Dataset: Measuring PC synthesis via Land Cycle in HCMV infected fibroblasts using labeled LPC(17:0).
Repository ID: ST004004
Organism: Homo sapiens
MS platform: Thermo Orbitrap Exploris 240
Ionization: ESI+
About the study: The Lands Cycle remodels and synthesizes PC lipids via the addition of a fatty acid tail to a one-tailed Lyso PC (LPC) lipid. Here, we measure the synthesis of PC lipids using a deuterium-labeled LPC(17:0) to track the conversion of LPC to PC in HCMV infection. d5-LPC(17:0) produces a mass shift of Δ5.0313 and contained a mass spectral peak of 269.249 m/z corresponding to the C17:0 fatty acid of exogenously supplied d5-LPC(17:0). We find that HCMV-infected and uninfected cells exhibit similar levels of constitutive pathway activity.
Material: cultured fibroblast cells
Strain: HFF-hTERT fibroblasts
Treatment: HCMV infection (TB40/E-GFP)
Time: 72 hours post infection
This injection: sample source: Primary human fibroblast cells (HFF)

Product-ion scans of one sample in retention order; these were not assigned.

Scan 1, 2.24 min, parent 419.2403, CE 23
419.2401 ... 9999

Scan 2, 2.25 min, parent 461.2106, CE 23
110.0725 ... 396
127.0770 ... 373
202.0895 ... 744
228.9658 ... 661
289.8499 ... 395
335.7069 ... 443
337.8880 ... 423
461.2093 ... 9999

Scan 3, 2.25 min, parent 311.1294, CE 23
80.9478 ... 108
83.0489 ... 213
107.0491 ... 9999
121.0647 ... 178
127.0561 ... 163
145.0665 ... 227
149.0598 ... 1551
237.1119 ... 157
293.1193 ... 117
293.1736 ... 122
311.1290 ... 4548

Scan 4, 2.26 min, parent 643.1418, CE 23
88.9009 ... 125
123.8974 ... 110
175.1601 ... 114
228.9691 ... 135
273.0008 ... 112
341.6809 ... 133
427.8723 ... 113
491.5546 ... 107
643.1411 ... 9999

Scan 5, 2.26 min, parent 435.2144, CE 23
58.0313 ... 816
68.9354 ... 923
136.1702 ... 928
317.3832 ... 933
327.7610 ... 906
353.3172 ... 901
388.1976 ... 859
392.8122 ... 803
435.2083 ... 9999

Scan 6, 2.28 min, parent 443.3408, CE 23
104.9969 ... 6505
105.0022 ... 7462
244.7841 ... 9050
284.8345 ... 7582
285.7034 ... 7499
313.1345 ... 8599
314.1394 ... 8666
315.8037 ... 7563
323.6553 ... 7356
378.9745 ... 9999

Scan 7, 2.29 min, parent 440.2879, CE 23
149.0598 ... 251
219.1755 ... 134
310.1335 ... 286
311.1295 ... 9999
312.1327 ... 124

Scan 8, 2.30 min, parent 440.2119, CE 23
149.0598 ... 310
219.1741 ... 185
310.1330 ... 202
311.1296 ... 9999
440.2121 ... 2389

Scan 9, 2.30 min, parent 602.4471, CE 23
79.8948 ... 4785
103.0754 ... 6978
184.0324 ... 4822
202.0895 ... 9999
257.1753 ... 5266
348.6815 ... 5411
371.9849 ... 6078
519.2714 ... 5274
563.4210 ... 6134

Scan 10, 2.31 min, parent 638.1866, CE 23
181.1205 ... 1531
217.2027 ... 1312
319.3053 ... 1449
321.8697 ... 1456
566.9075 ... 1503
621.1591 ... 9999

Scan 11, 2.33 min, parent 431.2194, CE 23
62.9991 ... 276
66.0467 ... 282
92.0078 ... 254
93.9667 ... 284
261.8998 ... 324
295.9407 ... 299
361.0263 ... 314
387.0970 ... 297
431.2192 ... 9999

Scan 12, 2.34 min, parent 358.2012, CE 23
236.0838 ... 6221
358.2046 ... 9999

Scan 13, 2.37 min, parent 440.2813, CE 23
107.0505 ... 113
149.0598 ... 332
202.0662 ... 130
219.1740 ... 187
310.1333 ... 207
311.1295 ... 9999
440.2809 ... 1317

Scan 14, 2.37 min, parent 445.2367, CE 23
445.2366 ... 9999

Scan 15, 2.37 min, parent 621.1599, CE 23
97.9933 ... 72
149.0233 ... 221
193.0495 ... 961
237.0758 ... 175
328.2972 ... 64
440.0777 ... 75
533.1049 ... 99
569.2568 ... 66
577.1327 ... 1227
621.1591 ... 9999

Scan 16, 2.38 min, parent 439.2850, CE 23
108.0759 ... 250
310.1331 ... 9999
311.1299 ... 1881
426.8559 ... 256
439.2860 ... 998

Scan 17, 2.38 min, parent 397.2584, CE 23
78.9491 ... 4835
99.9134 ... 5119
157.9395 ... 4524
228.9626 ... 4631
234.9754 ... 4716
288.8489 ... 4384
373.9417 ... 4310
397.2557 ... 9999

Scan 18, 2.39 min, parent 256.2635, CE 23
256.1850 ... 89
256.2633 ... 9999

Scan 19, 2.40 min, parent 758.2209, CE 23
149.0451 ... 1246
167.0559 ... 543
221.0848 ... 1952
225.0433 ... 1308
228.9643 ... 584
229.0432 ... 533
239.0953 ... 1296
281.0510 ... 4248
299.0618 ... 9999
313.1157 ... 559
341.0183 ... 1626
355.0702 ... 4128
359.0295 ... 2441
369.1224 ... 716
415.0361 ... 4377
429.0886 ... 6528
430.0932 ... 500
503.1080 ... 6293
610.1567 ... 654
666.1373 ... 608
758.2220 ... 1064

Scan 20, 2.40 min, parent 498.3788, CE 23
101.0750 ... 6703
101.0925 ... 6259
129.0648 ... 7948
175.9821 ... 7450
184.0745 ... 7216
217.0538 ... 7299
226.1210 ... 6869
228.9604 ... 8769
243.7703 ... 7392
265.7271 ... 7070
339.8555 ... 7216
368.0335 ... 9999

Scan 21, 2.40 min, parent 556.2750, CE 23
76.0593 ... 6425
89.8702 ... 5693
202.0896 ... 9999
315.2571 ... 6074
473.0897 ... 7060

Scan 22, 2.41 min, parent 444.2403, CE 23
65.0172 ... 237
107.1376 ... 175
111.9077 ... 190
272.1376 ... 179
284.7775 ... 211
292.6938 ... 182
295.1319 ... 185
414.3295 ... 203
431.2894 ... 195
444.2401 ... 9999

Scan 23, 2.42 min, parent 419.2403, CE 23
419.2401 ... 9999

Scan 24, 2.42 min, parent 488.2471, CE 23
64.1586 ... 8193
73.3024 ... 9145
85.7459 ... 8495
89.6957 ... 8554
107.7352 ... 8373
117.3399 ... 7724
154.2497 ... 8476
157.3597 ... 7895
187.1881 ... 9999
256.5645 ... 8764
304.1392 ... 9579

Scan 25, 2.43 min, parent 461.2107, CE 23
106.8919 ... 493
129.9612 ... 513
155.1484 ... 520
160.0661 ... 521
198.1870 ... 496
222.1783 ... 435
228.9686 ... 1051
278.3168 ... 557
296.1819 ... 487
366.8802 ... 515
412.9959 ... 588
421.8532 ... 560
461.2105 ... 9999

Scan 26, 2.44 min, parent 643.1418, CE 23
69.8815 ... 142
122.8624 ... 145
228.9648 ... 261
299.0542 ... 141
395.4142 ... 140
510.0666 ... 165
584.5607 ... 173
643.1409 ... 9999

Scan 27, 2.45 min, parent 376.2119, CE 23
74.9287 ... 8671
150.8608 ... 9355
266.2816 ... 8964
306.3137 ... 9999
342.0773 ... 8793

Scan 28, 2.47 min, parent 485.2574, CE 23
59.0496 ... 2348
280.1687 ... 3305
337.1266 ... 4809
338.1303 ... 9999
355.1381 ... 5639
356.1403 ... 4213

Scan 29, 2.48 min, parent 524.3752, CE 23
64.0400 ... 5488
113.8713 ... 5815
173.9796 ... 5605
202.0898 ... 9999
219.1122 ... 5693
363.4073 ... 5620
426.1584 ... 6181
467.2598 ... 5595

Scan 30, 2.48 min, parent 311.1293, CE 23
56.0353 ... 117
83.0492 ... 307
87.0905 ... 132
107.0491 ... 9999
115.0561 ... 134
121.0647 ... 290
149.0596 ... 1738
220.2135 ... 131
255.0366 ... 128
293.1193 ... 246
311.1290 ... 4338

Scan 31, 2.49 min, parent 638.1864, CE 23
72.9446 ... 2267
106.1459 ... 2320
202.0895 ... 5288
306.8091 ... 3374
308.3436 ... 2301
621.1587 ... 9999

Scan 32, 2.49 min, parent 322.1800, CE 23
159.0811 ... 204
231.1261 ... 174
244.2074 ... 162
294.1853 ... 705
322.1801 ... 9999

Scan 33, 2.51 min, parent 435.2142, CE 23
92.9718 ... 952
104.8888 ... 910
113.0123 ... 906
159.0373 ... 1067
172.9379 ... 926
357.6706 ... 945
435.2104 ... 9999

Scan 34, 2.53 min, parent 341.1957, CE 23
70.0044 ... 3535
173.0964 ... 4538
295.2443 ... 4021
323.1437 ... 6254
341.1934 ... 9999

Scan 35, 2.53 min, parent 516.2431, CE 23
78.6554 ... 102
81.7590 ... 103
84.6275 ... 116
218.6774 ... 103
260.9579 ... 87
274.5425 ... 103
516.2430 ... 9999

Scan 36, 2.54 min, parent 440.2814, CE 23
53.0414 ... 120
106.9587 ... 117
149.0598 ... 185
150.0629 ... 121
217.7556 ... 146
219.1746 ... 110
228.9712 ... 115
310.1343 ... 206
311.1296 ... 9999
440.2801 ... 1285

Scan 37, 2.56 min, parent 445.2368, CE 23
145.1490 ... 85
243.8698 ... 90
359.0275 ... 127
445.2364 ... 9999

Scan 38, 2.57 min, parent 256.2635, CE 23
228.9679 ... 55
256.2633 ... 9999

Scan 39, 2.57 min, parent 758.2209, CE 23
149.0452 ... 1161
167.0552 ... 1003
221.0846 ... 1701
225.0427 ... 914
239.0951 ... 1383
281.0509 ... 4348
299.0617 ... 9999
341.0183 ... 1284
355.0701 ... 4006
359.0289 ... 3979
415.0365 ... 4521
429.0884 ... 6039
475.0039 ... 889
485.5730 ... 565
489.0581 ... 473
503.1069 ... 4751

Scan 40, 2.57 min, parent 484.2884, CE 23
202.0894 ... 1266
337.1259 ... 9999
355.1368 ... 5395
405.8639 ... 685
